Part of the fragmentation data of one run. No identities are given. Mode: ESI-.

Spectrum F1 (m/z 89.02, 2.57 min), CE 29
strong (>30%): 88.70
weak (<5%): 75.88 59.01

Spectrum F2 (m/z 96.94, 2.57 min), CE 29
strong (>30%): 96.76
weak (<5%): 52.69

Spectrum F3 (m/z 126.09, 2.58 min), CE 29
strong (>30%): 125.97
medium (5-30%): 124.96

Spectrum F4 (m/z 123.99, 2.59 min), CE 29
strong (>30%): 61.66 123.89 79.48
medium (5-30%): 104.83
weak (<5%): 103.84 91.86 105.91 59.79 92.82 90.72

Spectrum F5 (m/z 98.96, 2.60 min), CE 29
strong (>30%): 98.73
weak (<5%): 54.80

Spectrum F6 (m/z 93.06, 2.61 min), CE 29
strong (>30%): 92.74
weak (<5%): 73.82 60.92

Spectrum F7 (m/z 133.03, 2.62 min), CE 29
strong (>30%): 132.99
weak (<5%): 114.88 88.89

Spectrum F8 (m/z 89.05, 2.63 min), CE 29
strong (>30%): 88.78
medium (5-30%): 87.91

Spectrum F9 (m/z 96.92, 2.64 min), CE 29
strong (>30%): 96.69
weak (<5%): 52.76

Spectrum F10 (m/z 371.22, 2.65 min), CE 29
strong (>30%): 248.96
medium (5-30%): 250.05
weak (<5%): 231.07 353.16 120.90 112.80

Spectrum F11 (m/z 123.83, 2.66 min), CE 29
strong (>30%): 61.71 79.72 123.98
medium (5-30%): 79.02 104.89 104.01
weak (<5%): 59.84 92.73 91.53 105.98 107.76

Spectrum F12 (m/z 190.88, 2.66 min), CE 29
strong (>30%): 175.91
medium (5-30%): 177.03 191.03 146.90

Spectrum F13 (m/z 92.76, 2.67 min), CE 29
strong (>30%): 92.73
weak (<5%): 71.99

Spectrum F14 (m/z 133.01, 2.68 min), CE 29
strong (>30%): 132.95
weak (<5%): 114.98

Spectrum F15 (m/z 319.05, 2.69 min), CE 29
strong (>30%): 137.79 183.99 181.91
medium (5-30%): 182.96 275.04 301.14 257.02
weak (<5%): 122.94 247.04 139.88 302.14

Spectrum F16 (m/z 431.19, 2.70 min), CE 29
strong (>30%): 269.03 160.90
medium (5-30%): 270.15 323.05
weak (<5%): 221.07 179.00 142.87 263.06 344.02 161.86 158.92 244.77 130.80

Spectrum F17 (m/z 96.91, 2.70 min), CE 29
strong (>30%): 96.75
weak (<5%): 52.71

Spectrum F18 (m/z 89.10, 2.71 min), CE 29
strong (>30%): 88.74
weak (<5%): 74.89

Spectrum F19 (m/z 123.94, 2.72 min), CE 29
strong (>30%): 61.76 79.73 123.80
medium (5-30%): 79.11 104.83 59.82 103.85
weak (<5%): 91.88 92.83 90.76 105.79

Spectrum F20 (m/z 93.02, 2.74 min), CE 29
strong (>30%): 92.79
weak (<5%): 59.94

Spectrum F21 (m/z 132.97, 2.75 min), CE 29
strong (>30%): 132.87
weak (<5%): 114.87

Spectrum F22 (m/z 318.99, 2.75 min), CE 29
strong (>30%): 137.91 184.01 181.96
medium (5-30%): 183.06 275.08 301.09 257.01
weak (<5%): 123.00 247.05 139.99 276.12 301.95

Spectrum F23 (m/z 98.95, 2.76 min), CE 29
strong (>30%): 98.73
weak (<5%): 54.67

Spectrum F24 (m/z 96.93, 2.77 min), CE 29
strong (>30%): 96.71
weak (<5%): 52.65

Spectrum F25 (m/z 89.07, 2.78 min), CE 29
strong (>30%): 88.72
weak (<5%): 75.88

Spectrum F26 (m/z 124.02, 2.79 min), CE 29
strong (>30%): 61.75 79.58 123.80
medium (5-30%): 104.55
weak (<5%): 105.54 92.89 90.80 91.89 59.86

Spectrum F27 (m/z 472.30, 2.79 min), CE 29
strong (>30%): 454.35
medium (5-30%): 325.98 455.45
weak (<5%): 357.34 228.16

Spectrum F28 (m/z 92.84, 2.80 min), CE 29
strong (>30%): 92.72
medium (5-30%): 91.89

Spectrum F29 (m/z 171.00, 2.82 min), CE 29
strong (>30%): 171.02
medium (5-30%): 153.01 126.91
weak (<5%): 153.99 124.93 152.04 125.95

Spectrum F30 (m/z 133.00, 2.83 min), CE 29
strong (>30%): 132.88
medium (5-30%): 114.78

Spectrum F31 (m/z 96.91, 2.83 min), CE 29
strong (>30%): 96.75
weak (<5%): 52.75 85.93

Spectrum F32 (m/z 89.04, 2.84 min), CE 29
strong (>30%): 88.72
weak (<5%): 58.93

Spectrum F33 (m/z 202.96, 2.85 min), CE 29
strong (>30%): 171.00
weak (<5%): 158.96

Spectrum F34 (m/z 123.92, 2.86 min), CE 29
strong (>30%): 61.80 79.63 123.82
medium (5-30%): 104.93
weak (<5%): 104.05 105.98 59.77 94.75 92.68 90.66 95.83

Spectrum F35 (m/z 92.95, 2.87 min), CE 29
strong (>30%): 92.68
weak (<5%): 73.75 60.91 89.97

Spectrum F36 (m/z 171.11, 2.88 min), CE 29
strong (>30%): 171.02
medium (5-30%): 152.99 154.01 126.88
weak (<5%): 152.12 124.88 129.89 125.81 127.89 140.04 142.92

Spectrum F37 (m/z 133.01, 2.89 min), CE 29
strong (>30%): 132.96
weak (<5%): 114.83 114.06

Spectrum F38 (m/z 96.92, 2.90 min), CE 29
strong (>30%): 96.87
weak (<5%): 52.66

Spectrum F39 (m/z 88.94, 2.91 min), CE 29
strong (>30%): 88.76
weak (<5%): 75.97 70.93

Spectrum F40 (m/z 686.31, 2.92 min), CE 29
strong (>30%): 654.31 655.37
medium (5-30%): 610.33
weak (<5%): 611.38 658.40

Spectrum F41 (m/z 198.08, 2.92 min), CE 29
strong (>30%): 180.82
weak (<5%): 181.92 197.79 71.85

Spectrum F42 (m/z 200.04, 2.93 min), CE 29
strong (>30%): 182.89 181.92
medium (5-30%): 183.87
weak (<5%): 71.85 199.92 181.01

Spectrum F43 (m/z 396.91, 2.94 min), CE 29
strong (>30%): 197.96
weak (<5%): 181.08

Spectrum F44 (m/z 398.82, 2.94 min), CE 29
strong (>30%): 197.99 198.99
medium (5-30%): 199.98

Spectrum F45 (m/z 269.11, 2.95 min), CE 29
strong (>30%): 160.89
medium (5-30%): 100.78 158.80 112.88
weak (<5%): 142.87 96.83 84.97 124.99 98.87

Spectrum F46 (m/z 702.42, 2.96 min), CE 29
strong (>30%): 670.35 626.46 519.26 684.26 487.32
medium (5-30%): 671.39 627.44 685.37 520.29 488.39 658.27 640.30 608.46
weak (<5%): 652.36 582.32 517.41 609.54 659.47 641.40 583.39

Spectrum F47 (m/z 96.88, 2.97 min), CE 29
strong (>30%): 96.74
weak (<5%): 52.79

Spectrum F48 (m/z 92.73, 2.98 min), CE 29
strong (>30%): 92.80
weak (<5%): 89.99

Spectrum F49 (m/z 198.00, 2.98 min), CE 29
strong (>30%): 180.94
medium (5-30%): 181.91
weak (<5%): 71.79 152.91 198.07

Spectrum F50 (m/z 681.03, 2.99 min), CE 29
strong (>30%): 519.04
medium (5-30%): 357.20

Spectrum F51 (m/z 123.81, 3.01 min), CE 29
strong (>30%): 61.71 79.74 124.00
medium (5-30%): 79.12 104.84
weak (<5%): 103.95 59.73 92.83 90.63 107.81 91.77

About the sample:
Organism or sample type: Nicotiana tabacum
Strain: White Burley
Method: LC-MS negative ion mode, Thermo LTQ
Material: leaf
Data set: M-CMV infected Nicotiana tabacum
